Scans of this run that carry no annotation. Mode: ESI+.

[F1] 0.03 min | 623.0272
{"data": [[289.9445, 5], [331.9534, 9], [351.9581, 6], [393.9714, 15], [413.9757, 8], [415.9723, 12], [455.9860, 13], [457.9836, 5], [475.9925, 16], [477.9895, 30], [478.9855, 4], [540.0052, 83], [541.0088, 9], [558.0146, 27], [623.0322, 100]]}

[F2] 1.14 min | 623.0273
{"data": [[331.9546, 4], [351.9601, 5], [393.9692, 10], [413.9760, 9], [415.9731, 7], [455.9869, 15], [457.9821, 3], [475.9918, 15], [477.9887, 30], [540.0059, 77], [541.0074, 10], [558.0164, 28], [623.0320, 100]]}

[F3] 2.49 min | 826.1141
{"data": [[146.0629, 5], [188.0695, 35], [189.0713, 5], [205.0961, 17], [622.0280, 100], [623.0355, 29], [624.0358, 6]]}

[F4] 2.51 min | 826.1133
{"data": [[188.0679, 20], [205.0933, 23], [206.1002, 6], [299.9518, 5], [602.2177, 6], [622.0292, 100], [623.0349, 9], [624.0365, 8], [644.0103, 6]]}

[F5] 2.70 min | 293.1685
{"data": [[70.0648, 100], [72.0797, 20], [88.0395, 10], [101.0697, 16], [112.0863, 44], [120.0802, 36], [124.1108, 8], [125.0685, 6], [129.1041, 6], [157.1079, 23], [166.0861, 13], [169.1330, 19], [211.1550, 51], [228.1817, 52], [229.1837, 7], [255.1910, 7], [256.1767, 22], [282.1914, 11]]}

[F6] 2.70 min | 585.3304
{"data": [[113.0919, 5], [169.1317, 5], [211.1530, 10], [215.1420, 9], [216.1424, 6], [231.0932, 4], [239.1500, 8], [256.1753, 6], [282.1938, 8], [299.2191, 20], [330.1628, 7], [354.1817, 12], [371.2023, 81], [372.2004, 12], [558.0235, 5], [568.3126, 12], [582.2833, 4], [585.3373, 100]]}

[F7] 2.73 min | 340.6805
{"data": [[70.0648, 12], [84.0800, 10], [87.0546, 17], [120.0799, 64], [121.0833, 6], [129.1009, 18], [130.0848, 20], [144.0800, 17], [147.1128, 13], [162.0899, 23], [171.1124, 11], [175.1085, 6], [181.0971, 19], [185.0900, 8], [207.1121, 100], [208.1140, 8], [230.1497, 11], [248.1601, 20]]}

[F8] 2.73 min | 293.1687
{"data": [[70.0660, 26], [84.0798, 8], [88.0406, 8], [101.0701, 28], [110.0713, 6], [112.0855, 18], [120.0804, 100], [121.0845, 14], [157.1070, 14], [166.0845, 15], [169.1327, 17], [181.1314, 6], [197.1234, 8], [211.1525, 21], [228.1805, 19], [237.1297, 8], [255.1917, 27], [256.1751, 11]]}

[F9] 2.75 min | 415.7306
{"data": [[70.0646, 19], [72.0807, 37], [86.0958, 51], [129.1011, 46], [157.0962, 28], [185.0912, 25], [185.1639, 100], [186.1653, 14], [201.1227, 14], [213.1598, 39], [226.1189, 19], [244.1281, 31], [248.1598, 24], [266.1406, 19], [284.1234, 29], [363.1871, 22], [371.1554, 23], [412.2196, 24]]}

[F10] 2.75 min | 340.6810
{"data": [[70.0652, 17], [84.0825, 10], [120.0799, 65], [121.0843, 10], [129.1012, 29], [130.0853, 26], [144.0820, 16], [147.1113, 42], [162.0892, 19], [171.1111, 25], [175.1043, 10], [181.0935, 11], [185.0916, 9], [199.1105, 10], [207.1120, 100], [208.1109, 17], [248.1575, 19], [282.1471, 10]]}

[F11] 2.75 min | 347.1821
{"data": [[70.0639, 29], [84.0793, 36], [86.0952, 14], [102.0558, 10], [110.0711, 32], [129.1018, 100], [166.0591, 38], [199.1065, 12], [209.1367, 20], [220.1070, 21], [223.1531, 13], [237.1329, 82], [238.1370, 15], [240.1332, 30], [251.1527, 25], [290.1575, 12], [316.1804, 13], [334.1848, 13]]}

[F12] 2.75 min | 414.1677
{"data": [[70.0654, 10], [72.0805, 23], [86.0959, 25], [129.1013, 43], [157.0958, 16], [185.0910, 28], [185.1639, 100], [209.1398, 10], [213.1596, 33], [226.1176, 24], [244.1278, 30], [248.1603, 17], [256.1271, 11], [266.1413, 21], [284.1250, 27], [363.1891, 16], [371.1538, 20], [412.2178, 14]]}

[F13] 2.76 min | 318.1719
{"data": [[70.0648, 73], [72.0803, 25], [84.0441, 24], [84.0795, 73], [86.0961, 26], [110.0716, 81], [119.0478, 27], [129.1018, 100], [130.0851, 41], [136.0752, 100], [166.0614, 44], [209.1369, 27], [220.1092, 40], [237.1332, 88], [239.1544, 25], [240.1355, 23], [251.1498, 30], [258.1447, 21]]}

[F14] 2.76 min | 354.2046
{"data": [[72.0802, 9], [84.0798, 9], [91.0535, 6], [119.0483, 13], [129.1017, 26], [136.0750, 100], [137.0783, 8], [147.0435, 15], [181.0972, 10], [183.1508, 4], [222.1200, 4], [239.1512, 11], [240.1336, 19], [292.1295, 6], [310.2211, 3], [321.1920, 6], [338.2173, 5], [339.2018, 7]]}

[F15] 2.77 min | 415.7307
{"data": [[70.0636, 20], [72.0804, 27], [84.0799, 22], [86.0958, 75], [129.1012, 68], [157.0953, 32], [185.0909, 36], [185.1645, 100], [213.1596, 55], [226.1157, 19], [244.1293, 47], [248.1579, 33], [256.1284, 17], [266.1381, 19], [284.1231, 30], [363.1893, 21], [371.1589, 22], [412.2223, 14]]}

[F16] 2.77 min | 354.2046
{"data": [[72.0799, 11], [84.0810, 7], [101.0699, 5], [119.0478, 12], [129.1009, 38], [136.0748, 100], [137.0788, 9], [147.0426, 16], [181.0965, 13], [189.1207, 9], [222.1207, 7], [239.1490, 20], [240.1313, 10], [256.1648, 5], [292.1273, 7], [294.1790, 7], [321.1864, 5], [339.2007, 12]]}

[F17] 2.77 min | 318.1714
{"data": [[70.0646, 23], [72.0812, 20], [84.0808, 43], [91.0535, 22], [110.0710, 59], [119.0479, 17], [129.1010, 70], [130.0850, 40], [136.0752, 100], [166.0604, 50], [209.1390, 16], [220.1081, 18], [223.1548, 19], [237.1339, 37], [240.1337, 27], [241.1351, 14], [251.1476, 18], [258.1435, 14]]}

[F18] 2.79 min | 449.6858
{"data": [[70.0655, 33], [104.0533, 15], [110.0707, 31], [133.0605, 16], [136.0850, 10], [166.0608, 10], [181.1072, 28], [192.0753, 22], [209.1028, 94], [210.1057, 14], [213.0854, 45], [219.1252, 10], [230.1134, 100], [231.1152, 11], [237.1349, 10], [308.1711, 16], [309.1758, 9], [423.1938, 9]]}

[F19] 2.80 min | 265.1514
{"data": [[70.0670, 3], [72.0811, 2], [77.0388, 3], [91.0532, 3], [103.0540, 34], [104.0564, 4], [105.0402, 3], [120.0804, 100], [121.0833, 13], [169.0051, 2]]}

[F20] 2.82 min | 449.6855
{"data": [[70.0653, 44], [71.0678, 5], [104.0520, 23], [110.0702, 15], [133.0612, 7], [181.1092, 20], [192.0760, 14], [209.1019, 100], [209.1357, 6], [210.1057, 18], [213.0872, 47], [230.1130, 83], [231.1154, 15], [237.1299, 5], [247.1179, 9], [308.1705, 17], [309.1776, 8], [423.1965, 8]]}

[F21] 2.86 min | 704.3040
{"data": [[173.0561, 7], [231.0988, 100], [232.1055, 9], [274.1004, 7], [286.1364, 16], [298.1433, 7], [332.1410, 16], [343.1227, 15], [383.1550, 15], [428.2196, 11], [429.2060, 8], [438.1989, 10], [446.2319, 11], [456.2060, 37], [474.2173, 14], [644.0087, 12], [668.2778, 9], [669.2859, 8]]}

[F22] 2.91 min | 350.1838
{"data": [[74.0597, 11], [84.0452, 4], [84.0810, 5], [86.0957, 36], [101.0700, 17], [102.0518, 5], [110.0700, 54], [116.0711, 5], [129.1022, 12], [142.1212, 14], [154.0498, 6], [156.0760, 100], [157.0804, 5], [171.0759, 6], [187.1439, 58], [189.0866, 23], [217.0820, 11], [269.1607, 17]]}

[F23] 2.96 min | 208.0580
{"data": [[81.0539, 4], [82.0534, 4], [84.9582, 5], [89.0377, 18], [91.0532, 11], [92.0484, 21], [105.0467, 7], [106.0651, 15], [116.0490, 100], [117.0539, 17], [122.9467, 5], [133.0532, 5], [134.0599, 42], [144.0434, 94], [145.0450, 6], [148.0385, 9], [162.0545, 71], [163.0555, 4]]}

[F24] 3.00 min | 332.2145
{"data": [[72.0805, 78], [73.0798, 8], [74.0598, 47], [84.0425, 11], [84.0809, 7], [86.0964, 20], [101.0702, 38], [110.0693, 12], [110.0962, 35], [111.1000, 6], [112.1107, 14], [120.0786, 8], [128.1059, 82], [129.1030, 15], [155.1168, 7], [159.0851, 5], [173.1274, 100], [231.1727, 6]]}

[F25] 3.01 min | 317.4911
{"data": [[86.0964, 60], [87.0545, 9], [102.0887, 10], [110.0704, 100], [114.0913, 10], [129.1049, 10], [131.0810, 38], [156.0760, 23], [157.0651, 8], [157.1308, 13], [159.1110, 35], [173.1278, 30], [175.0670, 7], [181.1091, 8], [201.1203, 9], [209.1026, 24], [227.1122, 13], [302.1310, 8]]}

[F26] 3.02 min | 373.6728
{"data": [[86.0956, 9], [103.0545, 7], [110.0707, 24], [120.0799, 100], [121.0829, 5], [129.1031, 5], [156.0766, 39], [162.0939, 4], [173.1313, 3], [175.0859, 3], [181.1098, 4], [186.0512, 3], [203.0656, 8], [207.1081, 4], [227.1123, 14], [260.0885, 15], [340.2002, 3], [345.1653, 4]]}

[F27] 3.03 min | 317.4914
{"data": [[72.0806, 8], [84.0800, 12], [86.0967, 40], [87.0544, 8], [102.0918, 26], [110.0707, 100], [111.0758, 6], [131.0810, 28], [132.1012, 7], [156.0763, 32], [157.0572, 7], [157.1351, 12], [159.1115, 12], [173.1268, 8], [181.1069, 12], [209.1057, 7], [227.1130, 19], [277.1287, 6]]}

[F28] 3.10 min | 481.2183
{"data": [[86.0958, 11], [102.0542, 7], [110.0713, 16], [120.0802, 100], [121.0833, 12], [130.0496, 22], [147.0757, 34], [148.0777, 6], [195.0853, 6], [197.1281, 5], [217.0944, 17], [225.0983, 16], [235.1049, 13], [263.1028, 21], [279.1320, 6], [282.1241, 5], [453.2033, 6], [481.2151, 6]]}

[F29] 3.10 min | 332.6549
{"data": [[70.0649, 11], [74.0596, 17], [84.0438, 5], [110.0708, 36], [120.0808, 18], [136.0752, 50], [137.0822, 5], [156.0756, 100], [157.0750, 7], [174.0911, 10], [192.1007, 12], [193.0966, 6], [219.1116, 7], [235.1180, 31], [236.1215, 6], [237.1241, 38], [238.1236, 7], [253.1276, 31]]}

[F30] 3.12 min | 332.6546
{"data": [[70.0644, 17], [84.0437, 10], [84.0802, 8], [101.0698, 6], [110.0708, 70], [120.0805, 38], [136.0750, 48], [156.0758, 100], [157.0794, 9], [174.0910, 11], [192.1025, 21], [193.0937, 6], [217.1339, 6], [235.1199, 45], [236.1213, 6], [237.1249, 26], [238.1289, 9], [253.1265, 28]]}

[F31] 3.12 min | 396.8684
{"data": [[72.0791, 7], [88.0388, 6], [110.0734, 7], [111.0736, 6], [120.0799, 100], [121.0835, 13], [130.0854, 25], [147.1124, 9], [156.0763, 11], [197.1014, 5], [201.1225, 24], [207.0866, 6], [217.0950, 7], [225.1012, 6], [235.1082, 6], [246.1900, 6], [282.1159, 9], [394.2094, 8]]}

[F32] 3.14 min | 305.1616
{"data": [[70.0683, 7], [84.0805, 63], [85.0820, 8], [86.0952, 44], [120.0821, 20], [126.0896, 11], [128.1042, 7], [129.1013, 100], [130.1049, 6], [147.1104, 6], [167.0782, 8], [173.1277, 43], [184.1080, 22], [209.0929, 29], [226.1202, 22], [227.1022, 8], [229.1323, 6], [294.1822, 8]]}

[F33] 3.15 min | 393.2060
{"data": [[86.0949, 14], [103.0552, 5], [120.0814, 17], [121.0854, 6], [124.0228, 6], [136.0521, 5], [136.0749, 6], [138.0634, 5], [216.0871, 76], [217.0910, 18], [230.0964, 7], [230.1226, 6], [240.0868, 38], [241.0924, 8], [246.1001, 8], [268.0864, 5], [300.1063, 19], [393.2089, 100]]}

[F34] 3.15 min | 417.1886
{"data": [[86.0955, 4], [91.0537, 3], [110.0704, 22], [120.0799, 100], [121.0817, 8], [191.1167, 4], [195.0881, 10], [201.1216, 5], [217.0946, 8], [225.0967, 12], [229.1158, 4], [235.1081, 7], [246.0922, 3], [264.1040, 4], [282.1220, 4], [310.1158, 6], [338.1832, 3], [371.1640, 12]]}

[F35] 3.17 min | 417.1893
{"data": [[72.0799, 3], [86.0973, 5], [103.0548, 4], [110.0702, 32], [120.0798, 100], [121.0833, 6], [187.1429, 3], [195.0871, 12], [201.1227, 6], [215.1376, 4], [217.0943, 4], [225.0972, 9], [229.1181, 5], [235.1045, 9], [263.1043, 4], [282.1157, 5], [353.1576, 4], [371.1647, 10]]}

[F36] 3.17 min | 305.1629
{"data": [[72.0820, 8], [84.0809, 40], [86.0956, 16], [101.1073, 8], [120.0811, 8], [126.0935, 8], [128.1068, 10], [129.1017, 100], [132.0817, 13], [144.0797, 9], [159.0902, 32], [160.0950, 7], [170.0596, 21], [173.1266, 25], [209.0972, 24], [226.1194, 15], [277.1561, 9], [287.1457, 9]]}

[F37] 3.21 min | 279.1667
{"data": [[84.0804, 5], [93.0680, 16], [94.0617, 5], [103.0535, 29], [120.0796, 100], [122.0715, 5], [124.0830, 7], [130.0627, 7]]}

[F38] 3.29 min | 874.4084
{"data": [[284.1204, 11], [286.1337, 6], [343.1214, 5], [383.1922, 5], [401.2027, 100], [402.2072, 18], [428.2142, 4], [446.2228, 4], [456.2101, 9], [457.1982, 4], [474.2165, 5], [502.2489, 13], [503.2556, 5], [553.2662, 4], [739.3236, 5], [839.4114, 5], [856.3983, 6], [874.4176, 35]]}

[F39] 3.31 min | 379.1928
{"data": [[70.0641, 58], [72.0804, 72], [84.0441, 27], [84.0792, 36], [86.0963, 25], [87.0532, 15], [98.0231, 16], [110.0696, 25], [112.0765, 12], [120.0801, 100], [127.0855, 26], [129.1016, 27], [141.1011, 25], [146.0604, 22], [152.0695, 14], [169.0968, 12], [175.0874, 11], [313.2042, 11]]}

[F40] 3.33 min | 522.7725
{"data": [[86.0959, 3], [120.0827, 2], [136.0716, 2], [171.1102, 5], [182.0830, 2], [203.1019, 8], [229.1217, 2], [279.1343, 34], [280.1326, 6], [350.1694, 5], [521.2574, 100], [522.7739, 2]]}

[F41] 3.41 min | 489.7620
{"data": [[84.0800, 10], [86.0956, 82], [90.0543, 17], [120.0807, 100], [121.0834, 11], [129.1007, 32], [183.1101, 15], [200.1384, 16], [201.1224, 40], [229.1176, 59], [230.0764, 40], [230.1153, 10], [237.1221, 28], [343.1602, 50], [356.2281, 10], [428.2492, 10], [434.2403, 11], [489.7639, 11]]}

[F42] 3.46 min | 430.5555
{"data": [[70.0657, 28], [74.0589, 10], [86.0946, 14], [110.0703, 43], [120.0800, 84], [141.1010, 15], [156.0764, 100], [166.0579, 12], [169.0957, 27], [181.1056, 13], [192.0758, 17], [209.1016, 72], [212.1227, 13], [255.1447, 25], [298.1428, 12], [322.1859, 63], [326.1824, 25], [423.2365, 31]]}

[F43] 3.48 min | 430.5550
{"data": [[74.0583, 14], [86.0952, 14], [102.0545, 10], [110.0697, 19], [120.0802, 78], [130.0483, 11], [140.0657, 10], [141.1017, 21], [156.0760, 100], [169.0977, 28], [181.1077, 15], [209.1045, 46], [212.1216, 13], [255.1441, 16], [322.1837, 56], [323.1929, 15], [376.1953, 13], [423.2366, 25]]}

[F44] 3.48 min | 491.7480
{"data": [[74.0624, 6], [116.0703, 6], [120.0821, 20], [141.1035, 6], [147.0809, 8], [169.0947, 14], [185.1678, 6], [187.1058, 100], [188.1088, 12], [215.1393, 8], [223.1555, 38], [251.1511, 39], [252.1539, 10], [298.1414, 12], [299.1452, 7], [383.2243, 6], [399.1962, 7], [419.2473, 7]]}

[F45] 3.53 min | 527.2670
{"data": [[70.0655, 10], [74.0603, 3], [120.0800, 13], [187.1071, 100], [188.1094, 8], [209.1026, 20], [210.1026, 6], [249.1234, 6], [251.1514, 3], [253.1159, 7], [277.1188, 8], [288.1534, 7], [298.1391, 4], [322.1856, 27], [323.1879, 6], [364.1552, 4], [445.2114, 6], [490.2700, 3]]}

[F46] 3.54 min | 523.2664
{"data": [[70.0667, 8], [86.0956, 15], [120.0804, 6], [129.1007, 8], [169.0941, 7], [187.1062, 100], [191.1136, 8], [209.1084, 11], [229.1184, 13], [229.1551, 9], [272.1712, 7], [288.1560, 8], [295.1842, 6], [298.1463, 7], [322.1856, 25], [417.2327, 6], [425.7531, 8], [445.2066, 8]]}

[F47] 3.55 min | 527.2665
{"data": [[70.0656, 13], [120.0795, 31], [166.0844, 19], [173.1272, 10], [187.1061, 100], [188.1089, 10], [209.1031, 32], [227.1013, 11], [235.1037, 8], [249.1230, 74], [253.1171, 45], [277.1174, 32], [298.1434, 9], [322.1885, 31], [364.1485, 12], [425.7557, 12], [445.2078, 9], [525.2305, 10]]}

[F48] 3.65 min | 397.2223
{"data": [[84.0802, 7], [86.0949, 40], [120.0804, 24], [128.1063, 8], [129.1019, 38], [173.1270, 100], [201.1226, 12], [203.1369, 7], [209.0914, 12], [226.1174, 19], [227.1014, 6], [233.1646, 14], [244.1295, 25], [261.1585, 8], [295.1658, 6], [373.1870, 12], [391.1956, 17], [392.2022, 6]]}

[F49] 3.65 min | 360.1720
{"data": [[86.0972, 70], [132.1011, 51], [199.0981, 38], [235.1149, 49], [236.1136, 41], [271.1396, 43], [287.1523, 39], [360.1763, 100]]}

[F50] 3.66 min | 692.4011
{"data": [[89.0581, 60], [133.0854, 29], [177.1112, 100], [199.0926, 29], [312.1917, 69], [313.1960, 38], [323.1448, 30], [349.1884, 32], [360.1523, 27], [675.3881, 38]]}

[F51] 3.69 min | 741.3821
{"data": [[90.0624, 1], [155.0661, 1], [209.0831, 1], [217.1142, 1], [344.1445, 2], [388.1799, 2], [460.1716, 3], [741.3885, 100]]}

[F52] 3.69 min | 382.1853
{"data": [[99.0439, 6], [208.1183, 6], [281.1613, 7], [364.1208, 6], [379.6845, 8], [382.1870, 100]]}

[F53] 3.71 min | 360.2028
{"data": [[84.0798, 21], [85.0803, 5], [86.0958, 32], [120.0789, 31], [126.0906, 6], [128.1059, 9], [129.1019, 86], [163.0345, 6], [173.1275, 100], [174.1312, 20], [184.1029, 7], [209.0914, 27], [226.1166, 44], [244.1288, 29], [245.1302, 5], [279.1706, 12], [280.1682, 6], [304.1668, 16]]}

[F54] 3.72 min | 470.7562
{"data": [[70.0645, 7], [86.0961, 12], [120.0800, 100], [121.0821, 12], [129.1019, 9], [173.1258, 6], [215.1373, 8], [229.1527, 14], [231.1707, 6], [233.1637, 32], [234.1682, 7], [248.1581, 11], [261.1585, 15], [282.1486, 7], [349.2077, 11], [428.2500, 7], [446.2603, 38], [447.2622, 17]]}

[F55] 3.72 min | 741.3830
{"data": [[133.0852, 4], [180.0987, 4], [387.1827, 4], [412.2048, 3], [741.3876, 100]]}

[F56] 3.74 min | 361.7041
{"data": [[84.0807, 38], [86.0960, 59], [120.0802, 35], [128.1062, 9], [129.1012, 100], [130.1069, 7], [132.1016, 7], [173.1277, 78], [174.1325, 6], [184.1092, 8], [201.1211, 5], [209.0898, 21], [226.1186, 27], [244.1280, 31], [245.1321, 4], [276.1671, 5], [279.1707, 7], [304.1659, 4]]}

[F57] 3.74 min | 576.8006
{"data": [[120.0783, 6], [141.1023, 15], [169.0955, 27], [189.1217, 4], [209.1021, 14], [268.1616, 4], [286.1749, 100], [287.1767, 16], [298.1407, 4], [322.1870, 31], [323.1863, 8], [387.2217, 10], [425.2144, 17], [434.2266, 4], [445.2125, 5], [473.7365, 5], [518.2585, 5], [546.2549, 6]]}

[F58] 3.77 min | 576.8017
{"data": [[70.0654, 13], [86.0954, 6], [118.0847, 9], [120.0797, 14], [141.0992, 9], [169.0967, 35], [209.1008, 18], [286.1748, 100], [287.1771, 19], [298.1423, 8], [303.1664, 5], [304.1717, 7], [322.1888, 29], [323.1899, 7], [387.2258, 6], [425.2159, 12], [490.2785, 5], [528.2610, 8]]}

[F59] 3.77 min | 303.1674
{"data": [[81.0570, 5], [91.0522, 5], [94.0632, 6], [95.0853, 5], [96.0798, 18], [106.0652, 9], [110.0703, 5], [120.0797, 13], [121.0867, 21], [124.0736, 42], [134.0953, 7], [136.0814, 4], [138.0911, 23], [162.0914, 8], [178.7948, 4], [180.1004, 100], [181.1045, 12]]}

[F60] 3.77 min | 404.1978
{"data": [[84.0810, 6], [120.0769, 8], [261.1349, 6], [367.0980, 5], [401.6839, 7], [404.1992, 100]]}

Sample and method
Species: Homo sapiens
Mass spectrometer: maXis
Preparation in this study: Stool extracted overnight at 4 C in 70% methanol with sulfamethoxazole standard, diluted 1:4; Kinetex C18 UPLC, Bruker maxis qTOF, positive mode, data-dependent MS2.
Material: feces
Clinical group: ulcerative colitis
Title: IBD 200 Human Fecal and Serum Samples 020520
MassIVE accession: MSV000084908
